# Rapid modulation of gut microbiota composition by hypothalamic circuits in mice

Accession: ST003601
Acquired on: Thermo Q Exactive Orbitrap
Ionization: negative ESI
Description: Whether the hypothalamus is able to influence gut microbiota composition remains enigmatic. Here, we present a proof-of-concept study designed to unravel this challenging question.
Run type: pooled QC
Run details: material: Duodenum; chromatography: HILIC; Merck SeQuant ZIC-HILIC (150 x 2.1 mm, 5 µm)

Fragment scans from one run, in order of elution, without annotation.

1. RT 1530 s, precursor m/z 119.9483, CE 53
++++ (> 70 %): m/z 61.9883

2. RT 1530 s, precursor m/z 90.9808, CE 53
++++ (> 70 %): m/z 59.2773 60.3005 74.0421 87.1371 87.7374

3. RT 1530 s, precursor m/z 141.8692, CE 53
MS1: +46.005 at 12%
++++ (> 70 %): m/z 91.9926
+++ (30–70 %): m/z 66.0008 66.0939 88.9215 115.8941 130.1639

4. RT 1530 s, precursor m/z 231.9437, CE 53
++++ (> 70 %): m/z 61.9883
+ (≤ 10 %): m/z 99.9269 129.9077 181.8245

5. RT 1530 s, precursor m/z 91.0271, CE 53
++++ (> 70 %): m/z 69.4694 86.5227
+++ (30–70 %): m/z 52.0252

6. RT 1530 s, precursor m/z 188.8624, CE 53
++++ (> 70 %): m/z 61.9884
++ (10–30 %): m/z 124.8925 142.8704 160.8815
+ (≤ 10 %): m/z 62.0913 62.9854 91.9901

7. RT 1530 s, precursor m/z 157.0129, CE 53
++++ (> 70 %): m/z 89.0252
+++ (30–70 %): m/z 72.9831 91.9886 91.9936

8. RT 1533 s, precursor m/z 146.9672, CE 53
++++ (> 70 %): m/z 61.9883

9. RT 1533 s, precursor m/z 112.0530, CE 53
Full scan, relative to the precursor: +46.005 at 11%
++++ (> 70 %): m/z 112.0533
++ (10–30 %): m/z 52.2380 53.3842 83.2802 86.7058 88.6006 89.3480 91.9904 99.2488

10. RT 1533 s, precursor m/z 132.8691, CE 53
++++ (> 70 %): m/z 132.8693
+++ (30–70 %): m/z 68.9958
++ (10–30 %): m/z 91.9901 112.9869 115.0056

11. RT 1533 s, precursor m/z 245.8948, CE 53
++++ (> 70 %): m/z 61.9883

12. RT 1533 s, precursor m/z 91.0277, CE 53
++++ (> 70 %): m/z 69.0638 70.6646 82.8740

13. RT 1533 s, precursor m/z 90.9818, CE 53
++++ (> 70 %): m/z 59.3049 86.4147

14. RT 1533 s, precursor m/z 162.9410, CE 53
++++ (> 70 %): m/z 61.9883
++ (10–30 %): m/z 106.1180 138.8787

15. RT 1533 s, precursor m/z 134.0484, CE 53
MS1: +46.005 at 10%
++++ (> 70 %): m/z 134.0486
++ (10–30 %): m/z 91.9931 107.0376 122.1553 129.9252

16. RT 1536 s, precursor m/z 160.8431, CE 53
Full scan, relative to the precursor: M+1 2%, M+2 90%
++++ (> 70 %): m/z 160.8435
+ (≤ 10 %): m/z 56.5789 63.5324 82.7539 91.9915 128.1971

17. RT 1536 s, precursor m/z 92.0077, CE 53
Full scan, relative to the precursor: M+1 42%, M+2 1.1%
++++ (> 70 %): m/z 54.1953 55.6036 57.6432 63.8481 65.3233 65.8833 76.4789 83.2560 88.1031

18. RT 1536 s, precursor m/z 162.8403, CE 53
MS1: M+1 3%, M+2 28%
++++ (> 70 %): m/z 162.8406
++ (10–30 %): m/z 61.9884
+ (≤ 10 %): m/z 63.9434 69.0188 69.0290 91.9915 128.1206 140.0598 152.8394

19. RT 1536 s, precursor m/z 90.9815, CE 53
++++ (> 70 %): m/z 56.6573 66.0877 79.2336 82.3148 86.4969

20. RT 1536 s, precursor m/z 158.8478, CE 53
++++ (> 70 %): m/z 158.8482
+++ (30–70 %): m/z 60.0061 81.9307 83.8783

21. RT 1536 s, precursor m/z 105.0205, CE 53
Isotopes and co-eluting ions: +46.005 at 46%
++++ (> 70 %): m/z 59.0138
++ (10–30 %): m/z 51.9037 75.6710 79.6679 91.9928

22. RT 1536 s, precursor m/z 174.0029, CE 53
++++ (> 70 %): m/z 61.9884
++ (10–30 %): m/z 91.9911 128.0369
+ (≤ 10 %): m/z 76.0863

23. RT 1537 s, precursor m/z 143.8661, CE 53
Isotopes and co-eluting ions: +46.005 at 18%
++++ (> 70 %): m/z 99.5938 103.0736 119.5423

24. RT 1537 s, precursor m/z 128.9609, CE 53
++++ (> 70 %): m/z 84.9439
++ (10–30 %): m/z 58.8671 63.8986 70.9882 80.8153 87.3218 119.5165

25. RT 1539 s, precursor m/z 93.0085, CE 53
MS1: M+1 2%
++++ (> 70 %): m/z 58.0065 58.8109 65.0146

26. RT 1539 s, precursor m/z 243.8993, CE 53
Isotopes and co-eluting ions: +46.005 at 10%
++++ (> 70 %): m/z 61.9884
+ (≤ 10 %): m/z 89.9263 243.9003

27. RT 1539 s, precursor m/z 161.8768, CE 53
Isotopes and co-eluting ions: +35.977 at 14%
++++ (> 70 %): m/z 143.8662 161.8777
++ (10–30 %): m/z 57.3794 57.8133 59.5685 62.5361 65.3248 68.8773 71.8459 81.7897 92.6600 114.8290 151.6412

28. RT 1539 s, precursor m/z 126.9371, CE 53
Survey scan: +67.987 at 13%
++++ (> 70 %): m/z 82.9467
++ (10–30 %): m/z 51.4102 53.4019 60.4456 66.3176

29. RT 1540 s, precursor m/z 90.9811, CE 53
++++ (> 70 %): m/z 50.8435 51.1910 63.8168 71.0261 72.5283 75.4716 76.7185

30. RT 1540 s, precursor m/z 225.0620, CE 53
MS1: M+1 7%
++++ (> 70 %): m/z 61.9884
+++ (30–70 %): m/z 87.9259 104.9295
++ (10–30 %): m/z 54.9561 61.0744 69.0035 82.9734 91.9898 119.1059 151.1042

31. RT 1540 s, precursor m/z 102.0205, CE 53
++++ (> 70 %): m/z 51.7461 62.0004 70.0068 77.2525 91.9930 99.6107

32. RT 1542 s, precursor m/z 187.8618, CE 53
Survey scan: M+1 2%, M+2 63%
++++ (> 70 %): m/z 61.9883
+++ (30–70 %): m/z 141.8694 159.8800
+ (≤ 10 %): m/z 187.8621

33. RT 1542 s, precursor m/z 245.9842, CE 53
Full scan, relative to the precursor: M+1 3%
++++ (> 70 %): m/z 61.9884

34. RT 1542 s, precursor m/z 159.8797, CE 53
++++ (> 70 %): m/z 141.8695 159.8800
+++ (30–70 %): m/z 61.9885
++ (10–30 %): m/z 91.9928 94.9599

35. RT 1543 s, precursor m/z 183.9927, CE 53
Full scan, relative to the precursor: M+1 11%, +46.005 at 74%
++++ (> 70 %): m/z 68.9958
+++ (30–70 %): m/z 69.9993
++ (10–30 %): m/z 112.9868 113.9904
+ (≤ 10 %): m/z 57.9757 82.0555 84.0163 100.0756 143.8964

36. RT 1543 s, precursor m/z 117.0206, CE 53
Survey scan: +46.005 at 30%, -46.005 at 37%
++++ (> 70 %): m/z 73.0298
+++ (30–70 %): m/z 99.9270
++ (10–30 %): m/z 91.9905 117.0216

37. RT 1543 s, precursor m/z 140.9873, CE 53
++++ (> 70 %): m/z 56.9985 58.5869 62.5753 79.4100

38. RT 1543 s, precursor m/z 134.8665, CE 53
++++ (> 70 %): m/z 92.0260 134.8668
+++ (30–70 %): m/z 65.0146
++ (10–30 %): m/z 66.0100 89.0252

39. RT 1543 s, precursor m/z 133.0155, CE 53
++++ (> 70 %): m/z 68.9958
++ (10–30 %): m/z 65.0662 95.0716 113.9170 130.8230

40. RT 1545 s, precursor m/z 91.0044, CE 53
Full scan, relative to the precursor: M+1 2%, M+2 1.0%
++++ (> 70 %): m/z 74.1229 89.4851

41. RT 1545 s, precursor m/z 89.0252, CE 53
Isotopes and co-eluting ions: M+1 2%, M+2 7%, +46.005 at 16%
++++ (> 70 %): m/z 89.0251
+ (≤ 10 %): m/z 50.5836 56.5413 59.7577 65.1485 66.7285 70.1591 71.0139 71.2286

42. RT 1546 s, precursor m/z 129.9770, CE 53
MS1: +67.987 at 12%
++++ (> 70 %): m/z 61.9883

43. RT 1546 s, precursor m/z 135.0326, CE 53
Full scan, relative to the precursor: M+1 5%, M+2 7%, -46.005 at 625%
++++ (> 70 %): m/z 92.0263 135.0326
+++ (30–70 %): m/z 65.0147
++ (10–30 %): m/z 89.0251 91.9896
+ (≤ 10 %): m/z 50.0003 94.0556

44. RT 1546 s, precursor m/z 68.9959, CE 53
++++ (> 70 %): m/z 56.1198 56.8608 57.9699

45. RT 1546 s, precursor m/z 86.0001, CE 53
++++ (> 70 %): m/z 86.0002
++ (10–30 %): m/z 51.7627

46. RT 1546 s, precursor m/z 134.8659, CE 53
++++ (> 70 %): m/z 92.0263
+++ (30–70 %): m/z 65.0145 134.8669
++ (10–30 %): m/z 89.0249 91.9907 104.9097
+ (≤ 10 %): m/z 50.9979 66.0098 85.9464

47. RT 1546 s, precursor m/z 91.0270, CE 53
++++ (> 70 %): m/z 50.0339 51.3569 52.9208 56.1598 63.5956 82.9720 87.3984

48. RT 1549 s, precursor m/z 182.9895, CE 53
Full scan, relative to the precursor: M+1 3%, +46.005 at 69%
++++ (> 70 %): m/z 68.9958
++ (10–30 %): m/z 112.9870

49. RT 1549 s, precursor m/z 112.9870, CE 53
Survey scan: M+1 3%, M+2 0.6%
++++ (> 70 %): m/z 68.9958

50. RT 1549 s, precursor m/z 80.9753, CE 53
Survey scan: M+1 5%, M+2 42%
++++ (> 70 %): m/z 57.8983

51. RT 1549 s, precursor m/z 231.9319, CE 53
++++ (> 70 %): m/z 61.9883
+ (≤ 10 %): m/z 61.2328 65.5792 77.5101 82.1629 99.9268 104.5793 133.2508

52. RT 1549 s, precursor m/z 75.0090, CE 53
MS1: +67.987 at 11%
++++ (> 70 %): m/z 75.0092
++ (10–30 %): m/z 56.8201 58.5341

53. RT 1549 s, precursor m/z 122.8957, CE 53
++++ (> 70 %): m/z 91.9927
+++ (30–70 %): m/z 96.5004
++ (10–30 %): m/z 56.2148 58.0460 59.2592 94.2164

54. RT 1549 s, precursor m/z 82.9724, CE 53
++++ (> 70 %): m/z 54.1829 54.3622

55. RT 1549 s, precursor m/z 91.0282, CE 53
++++ (> 70 %): m/z 51.2174 54.3726 66.9476 68.1277

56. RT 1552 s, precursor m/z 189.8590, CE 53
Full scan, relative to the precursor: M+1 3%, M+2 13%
++++ (> 70 %): m/z 61.9883
+++ (30–70 %): m/z 143.8666 161.8771
+ (≤ 10 %): m/z 189.8594

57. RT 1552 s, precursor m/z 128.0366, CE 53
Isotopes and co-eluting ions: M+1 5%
++++ (> 70 %): m/z 128.0366
+ (≤ 10 %): m/z 62.6397 63.4324 89.7522 91.9891 99.6269 114.6407

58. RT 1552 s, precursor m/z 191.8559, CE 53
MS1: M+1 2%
++++ (> 70 %): m/z 61.9884
+++ (30–70 %): m/z 145.8637 163.8744
+ (≤ 10 %): m/z 91.9909 102.0319 191.8566

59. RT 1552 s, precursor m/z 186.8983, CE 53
++++ (> 70 %): m/z 61.9884
+++ (30–70 %): m/z 122.8958
+ (≤ 10 %): m/z 91.9930 145.0260 186.8989

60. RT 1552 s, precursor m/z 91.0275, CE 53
++++ (> 70 %): m/z 64.1166 72.4788 82.5028

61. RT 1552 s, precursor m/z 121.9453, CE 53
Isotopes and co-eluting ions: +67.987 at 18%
++++ (> 70 %): m/z 61.9883
++ (10–30 %): m/z 91.9905
+ (≤ 10 %): m/z 50.0665 78.9569 94.0309

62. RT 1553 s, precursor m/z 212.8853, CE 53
++++ (> 70 %): m/z 120.9003
+++ (30–70 %): m/z 61.9884
++ (10–30 %): m/z 184.9037
+ (≤ 10 %): m/z 66.0577 79.9416

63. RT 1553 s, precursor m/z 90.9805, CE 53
++++ (> 70 %): m/z 68.2971 73.9877 86.0938 86.4258 88.5417

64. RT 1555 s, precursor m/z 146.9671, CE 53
++++ (> 70 %): m/z 61.9883

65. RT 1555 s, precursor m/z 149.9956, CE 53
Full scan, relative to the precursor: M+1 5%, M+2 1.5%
++++ (> 70 %): m/z 149.9957
+++ (30–70 %): m/z 66.3536 104.8700 125.5700

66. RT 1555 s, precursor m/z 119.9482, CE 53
++++ (> 70 %): m/z 61.9884

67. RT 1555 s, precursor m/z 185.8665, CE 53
++++ (> 70 %): m/z 61.9883
+++ (30–70 %): m/z 139.8743 157.8846
++ (10–30 %): m/z 91.9894
+ (≤ 10 %): m/z 89.0977 147.1366 147.1740

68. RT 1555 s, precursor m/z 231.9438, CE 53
++++ (> 70 %): m/z 61.9883
+ (≤ 10 %): m/z 91.9914 99.9269 201.7644

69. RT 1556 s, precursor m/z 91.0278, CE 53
++++ (> 70 %): m/z 60.3030 61.7174 63.5347 66.1689 68.5365

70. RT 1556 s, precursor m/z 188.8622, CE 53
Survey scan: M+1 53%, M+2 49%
++++ (> 70 %): m/z 61.9883
+++ (30–70 %): m/z 142.8700
++ (10–30 %): m/z 124.8924 160.8807
+ (≤ 10 %): m/z 52.0237 62.0492

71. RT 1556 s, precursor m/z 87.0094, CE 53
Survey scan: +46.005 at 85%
++++ (> 70 %): m/z 54.7237 55.5428 62.2135 67.2931

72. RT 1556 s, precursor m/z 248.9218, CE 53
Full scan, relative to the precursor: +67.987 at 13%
++++ (> 70 %): m/z 91.9905 99.9271
+++ (30–70 %): m/z 61.9884 128.0148

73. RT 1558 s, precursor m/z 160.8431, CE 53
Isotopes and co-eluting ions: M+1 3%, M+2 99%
++++ (> 70 %): m/z 160.8432
+ (≤ 10 %): m/z 52.9668 54.0093 77.0903 91.9909 96.1205

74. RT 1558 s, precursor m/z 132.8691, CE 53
++++ (> 70 %): m/z 68.9959 132.8693
++ (10–30 %): m/z 89.0084 91.9893 91.9940 100.0055 112.9862
